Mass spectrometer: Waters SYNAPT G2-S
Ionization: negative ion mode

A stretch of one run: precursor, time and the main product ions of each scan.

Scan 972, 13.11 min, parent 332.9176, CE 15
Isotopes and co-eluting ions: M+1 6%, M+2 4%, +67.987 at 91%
109.0421(100)  112.9854(53)  116.9316(40)  124.0058(95)  150.0776(58)  151.0004(63)  178.0457(79)  255.0562(58)  265.1474(87)  266.9812(42)

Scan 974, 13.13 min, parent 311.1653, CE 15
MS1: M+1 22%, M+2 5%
119.0498(12)  183.0114(100)  184.0115(8)  184.0170(6)  185.0058(6)  185.0123(4)  211.0393(4)  311.1653(100)

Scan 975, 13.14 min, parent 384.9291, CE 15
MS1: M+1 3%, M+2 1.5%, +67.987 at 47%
112.9856(100)  164.0331(78)  179.0666(20)  207.0847(39)  300.8254(27)

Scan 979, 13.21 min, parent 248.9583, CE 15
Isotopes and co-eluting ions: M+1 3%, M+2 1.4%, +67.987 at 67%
118.9368(34)  126.8948(46)  156.9713(60)  158.1894(34)  170.0917(37)  183.0433(50)  186.9972(40)  232.1504(34)  234.2938(100)  239.0391(45)

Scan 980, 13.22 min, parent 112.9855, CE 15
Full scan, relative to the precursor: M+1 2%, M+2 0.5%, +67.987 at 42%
92.3537(83)  99.9269(100)

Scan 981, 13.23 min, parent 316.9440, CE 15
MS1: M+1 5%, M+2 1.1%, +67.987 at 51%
112.9841(100)  113.0938(16)  114.9902(20)  116.9291(50)  117.0587(11)  200.0575(25)  215.1430(26)  239.9954(14)  243.0647(20)  259.9925(13)

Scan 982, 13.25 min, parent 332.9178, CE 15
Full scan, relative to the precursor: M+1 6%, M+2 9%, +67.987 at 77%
112.9842(100)  205.1608(18)  234.1047(7)  252.1273(7)  256.0201(9)  265.1431(11)  292.0946(17)

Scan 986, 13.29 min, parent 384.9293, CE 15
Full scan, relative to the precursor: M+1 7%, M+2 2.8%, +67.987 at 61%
112.9861(100)  113.9915(42)  155.0610(53)  167.0304(22)  168.0096(32)  195.9079(24)  209.9480(18)  338.1963(32)

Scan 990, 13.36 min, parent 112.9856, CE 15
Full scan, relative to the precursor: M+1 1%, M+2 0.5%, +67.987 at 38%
62.9519(100)  63.3668(56)  77.1166(53)  99.9272(97)

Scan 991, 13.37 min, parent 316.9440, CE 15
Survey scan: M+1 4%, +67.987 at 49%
112.9850(100)  129.1434(7)  167.0358(7)  184.0637(6)  208.9644(10)  245.0489(5)

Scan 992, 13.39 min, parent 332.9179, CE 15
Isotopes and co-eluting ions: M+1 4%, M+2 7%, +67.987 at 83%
107.0357(19)  112.9857(100)  112.9918(18)  136.0483(32)  150.8994(23)  154.9671(25)  198.8319(41)  248.1413(16)  248.9929(18)  293.0599(17)

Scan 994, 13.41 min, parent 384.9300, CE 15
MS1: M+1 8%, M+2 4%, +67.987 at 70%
85.9915(100)  136.9129(52)  137.8467(50)  168.8637(55)  223.8587(60)  227.8902(62)  279.0399(77)  349.6650(84)  352.9058(67)  372.8673(75)

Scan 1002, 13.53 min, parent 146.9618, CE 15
57.4756(100)  100.9338(91)  125.8872(91)

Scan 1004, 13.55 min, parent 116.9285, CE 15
69.9460(6)  99.9260(100)  100.9255(20)  101.9255(4)  101.9299(8)  102.0888(3)  116.9269(29)

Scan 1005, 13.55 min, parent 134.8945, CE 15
92.0275(100)  102.0998(59)  130.1111(78)  134.8954(43)

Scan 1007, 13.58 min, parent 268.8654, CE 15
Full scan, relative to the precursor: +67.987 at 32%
99.9255(43)  109.9334(29)  132.9267(44)  143.8966(29)  156.8889(66)  183.8554(31)  200.8791(100)  201.8769(51)  201.8826(29)  221.8617(61)

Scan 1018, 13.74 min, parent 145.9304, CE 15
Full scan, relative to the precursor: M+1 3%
50.9692(19)  76.9710(100)  115.9940(25)  140.9136(18)

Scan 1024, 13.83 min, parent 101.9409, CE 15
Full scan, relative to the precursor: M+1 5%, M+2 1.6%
55.6585(100)

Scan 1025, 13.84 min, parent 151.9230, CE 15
121.2675(100)

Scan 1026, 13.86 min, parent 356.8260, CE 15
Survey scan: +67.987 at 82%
148.8993(69)  150.9164(20)  166.9086(30)  203.8281(28)  204.8328(38)  206.8478(100)  222.8425(35)  227.8850(31)  250.8332(24)  250.8380(39)

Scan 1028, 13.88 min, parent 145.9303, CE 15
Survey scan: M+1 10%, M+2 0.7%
59.7720(54)  63.8821(57)  72.7574(30)  73.9661(100)  74.3845(35)  92.4226(33)  92.7273(30)  139.8869(80)

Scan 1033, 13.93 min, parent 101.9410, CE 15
55.4777(91)  63.6939(36)  83.9300(29)  93.6204(42)  98.2630(100)

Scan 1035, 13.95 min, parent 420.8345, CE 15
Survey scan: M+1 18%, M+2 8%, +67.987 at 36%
102.9486(58)  146.9397(79)  149.9081(100)  174.8775(35)  195.9111(91)  206.8499(64)  218.8687(83)  250.8356(39)  250.8419(57)  292.8325(38)

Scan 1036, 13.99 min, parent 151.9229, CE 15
148.9036(100)

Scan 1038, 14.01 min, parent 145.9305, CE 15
53.8748(57)  103.4495(100)  133.7830(50)

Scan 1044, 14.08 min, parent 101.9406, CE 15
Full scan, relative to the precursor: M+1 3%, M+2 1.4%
62.4511(100)  92.3770(23)

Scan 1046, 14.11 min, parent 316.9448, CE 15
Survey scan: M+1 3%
124.9836(19)  198.8939(21)  208.8651(33)  209.8766(20)  210.8770(18)  226.8749(100)  227.8733(18)  228.8899(55)  236.8191(18)  264.8253(24)

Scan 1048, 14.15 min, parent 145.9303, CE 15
70.9133(100)  76.1018(56)  90.9161(29)  140.0444(56)

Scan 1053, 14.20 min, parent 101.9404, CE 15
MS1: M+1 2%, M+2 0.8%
50.6225(85)  54.9578(100)  85.8088(100)

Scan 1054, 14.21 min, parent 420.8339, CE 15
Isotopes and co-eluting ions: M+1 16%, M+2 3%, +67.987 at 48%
144.8671(22)  146.9372(26)  149.9076(100)  150.9099(21)  151.9207(22)  172.9743(49)  174.8777(54)  206.8470(85)  224.9394(30)  239.9033(34)
